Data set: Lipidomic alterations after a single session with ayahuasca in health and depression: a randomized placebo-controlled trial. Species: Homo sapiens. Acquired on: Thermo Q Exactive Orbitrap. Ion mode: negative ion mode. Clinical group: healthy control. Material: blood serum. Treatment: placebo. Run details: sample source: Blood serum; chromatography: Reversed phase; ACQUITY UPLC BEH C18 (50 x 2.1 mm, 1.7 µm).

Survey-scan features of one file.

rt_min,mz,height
8.15,446.2600,1.1e5
8.15,203.9907,9.9e4
8.17,336.9098,1.7e5
8.17,140.9721,1.5e5
8.17,369.3011,1.4e5
8.17,125.0431,1.4e5
8.17,475.2537,1.2e5
8.17,329.1605,1.2e5
8.17,259.1188,1.1e5
8.17,408.2854,1.1e5
8.17,224.9929,1.0e5
8.18,141.0110,3.1e5
8.18,549.2593,1.2e5
8.18,569.2225,1.1e5
8.18,561.4509,1.1e5
8.18,302.9990,9.4e4
8.18,345.2284,8.8e4
8.19,465.5823,2.6e5
8.19,331.1397,1.7e5
8.19,186.1136,1.3e5
8.19,239.1289,1.2e5
8.20,217.0135,2.0e5
8.20,817.5787,1.7e5
8.20,241.1809,1.5e5
8.20,300.0809,1.4e5
8.20,285.2071,1.4e5
8.20,245.9968,1.3e5
8.20,289.1291,1.1e5
8.22,857.5190,2.2e5
8.22,397.3317,1.5e5
8.22,470.3106,1.3e5
8.22,141.0921,1.0e5
8.22,301.0108,9.5e4
8.23,717.4619,1.4e5
8.23,343.1758,1.4e5
8.23,466.0442,1.2e5
8.23,407.1866,1.1e5
8.23,366.2701,9.4e4
8.24,253.2174,2.7e5
8.24,681.5784,1.9e5
8.24,180.0666,1.9e5
8.24,314.9803,1.7e5
8.24,418.9135,1.6e5
8.24,437.0252,1.5e5
8.24,301.1654,1.3e5
8.24,371.2080,1.2e5
8.24,309.2048,9.0e4
8.24,159.1026,8.3e4
8.24,360.0168,8.1e4
8.25,465.2532,2.8e5
8.25,215.1288,1.8e5
8.25,503.2860,1.5e5
8.25,625.2360,1.2e5
8.25,327.2539,1.2e5
8.25,317.1967,1.1e5
8.25,287.0447,1.1e5
8.26,137.0275,4.0e5
8.26,228.2049,2.5e5
8.26,257.2397,2.0e5
8.26,126.9050,1.9e5
8.26,158.9889,1.5e5
8.26,141.0244,1.2e5
8.28,116.9209,2.7e5
8.28,216.9921,2.7e5
8.28,228.0453,2.3e5
8.28,312.2985,1.9e5
8.28,257.1395,1.7e5
8.28,203.0296,1.6e5
8.28,389.1823,1.4e5
8.28,790.6149,1.4e5
8.28,155.1077,1.4e5
8.28,209.9342,1.3e5
8.28,134.8655,1.3e5
8.28,149.0606,1.1e5
8.28,171.0663,9.7e4
8.29,465.4303,4.3e5
8.29,833.5179,1.7e5
8.29,371.1701,1.6e5
8.29,248.0800,1.6e5
8.29,132.9235,1.4e5
8.30,465.0476,3.4e5
8.30,445.2661,3.0e5
8.30,816.5757,2.8e5
8.30,485.2131,1.8e5
8.30,543.3206,1.7e5
8.30,403.1965,1.6e5
8.30,365.0319,1.3e5
8.30,116.0798,1.1e5
8.30,182.9885,1.0e5
8.31,407.2651,2.9e5
8.31,597.2177,2.4e5
8.31,522.2386,2.4e5
8.31,495.3178,1.7e5
8.31,474.8532,1.4e5
8.31,224.0233,1.3e5
8.31,323.2202,1.2e5
8.31,299.1865,1.2e5
8.31,131.0713,1.1e5
8.31,625.2865,1.1e5
8.31,640.2656,1.0e5
8.32,216.9917,2.7e5
8.32,641.2614,1.2e5
8.32,159.9788,1.1e5
8.32,160.9738,9.1e4
8.34,282.2522,1.9e5
8.34,412.8958,1.6e5
8.34,125.0972,1.4e5
8.34,173.1182,1.2e5
8.34,306.0266,1.2e5
8.34,187.1340,9.9e4
8.35,209.0043,1.7e5
8.35,186.1138,1.2e5
8.35,319.0337,1.1e5
8.36,647.5115,2.4e5
8.36,495.3455,2.0e5
8.36,173.0819,1.8e5
8.36,243.1602,1.6e5
8.36,219.9993,1.1e5
8.37,215.1289,2.1e5
8.37,663.5293,1.5e5
8.37,200.1738,1.1e5
8.37,366.2699,9.0e4
8.39,216.9918,3.0e5
8.39,414.8867,2.5e5
8.39,466.4336,1.8e5
8.39,137.0246,1.2e5
8.40,141.0100,2.8e5
8.40,141.0537,1.3e5
8.40,329.1605,1.2e5
8.41,789.6129,2.1e5
8.41,438.2778,1.8e5
8.41,330.8927,1.3e5
8.41,301.1657,1.3e5
8.41,461.2399,1.3e5
8.42,845.6108,3.8e5
8.42,445.2431,2.8e5
8.42,361.1868,1.3e5
8.42,213.0154,1.3e5
8.42,168.0302,1.2e5
8.43,487.2898,2.9e5
8.43,463.2933,2.8e5
8.43,537.4874,2.1e5
8.43,116.5792,1.7e5
8.43,239.1288,1.6e5
8.43,298.2468,9.3e4
8.44,479.2249,4.0e5
8.44,460.3305,3.2e5
8.44,285.2708,2.7e5
8.44,365.0316,2.0e5
8.44,487.2093,1.8e5
8.44,588.3069,1.8e5
8.44,484.3137,1.6e5
8.44,442.9794,1.4e5
8.44,393.1709,1.1e5
8.44,566.2702,1.1e5
8.46,506.2430,2.9e5
8.46,200.9453,1.9e5
8.46,519.3493,1.4e5
8.46,291.0076,1.3e5
8.46,479.2872,1.3e5
8.46,389.1814,1.2e5
8.46,255.1241,1.1e5
8.47,503.2135,3.7e5
8.47,389.0764,2.2e5
8.47,280.2363,1.9e5
8.47,621.2618,1.6e5
8.47,689.3639,1.2e5
8.48,454.2916,3.7e5
8.48,423.3841,3.0e5
8.48,381.3376,2.7e5
8.48,485.3070,2.3e5
8.48,221.0667,1.9e5
8.48,345.1554,1.6e5
8.49,465.5821,3.8e5
8.49,431.2276,2.1e5
8.49,351.2207,1.9e5
8.49,765.2867,1.5e5
8.49,276.9429,1.3e5
8.49,127.0401,1.2e5
8.51,377.0035,1.8e5
8.51,593.5153,1.5e5
8.51,271.2282,1.5e5
8.51,227.1654,1.5e5
8.51,392.9050,1.2e5
8.51,168.0302,1.1e5
8.51,320.9964,1.0e5
8.52,521.2766,4.0e5
8.52,676.2918,1.6e5
8.52,140.9731,1.5e5
8.52,122.0328,1.3e5
8.52,112.0016,9.8e4
8.53,216.9909,3.6e5
8.53,687.5726,3.2e5
8.53,547.2959,2.8e5
8.53,148.9701,2.1e5
8.53,625.2867,2.0e5
8.53,717.4620,1.8e5
8.53,387.2744,1.6e5
8.53,209.0043,1.6e5
8.53,283.1916,1.5e5
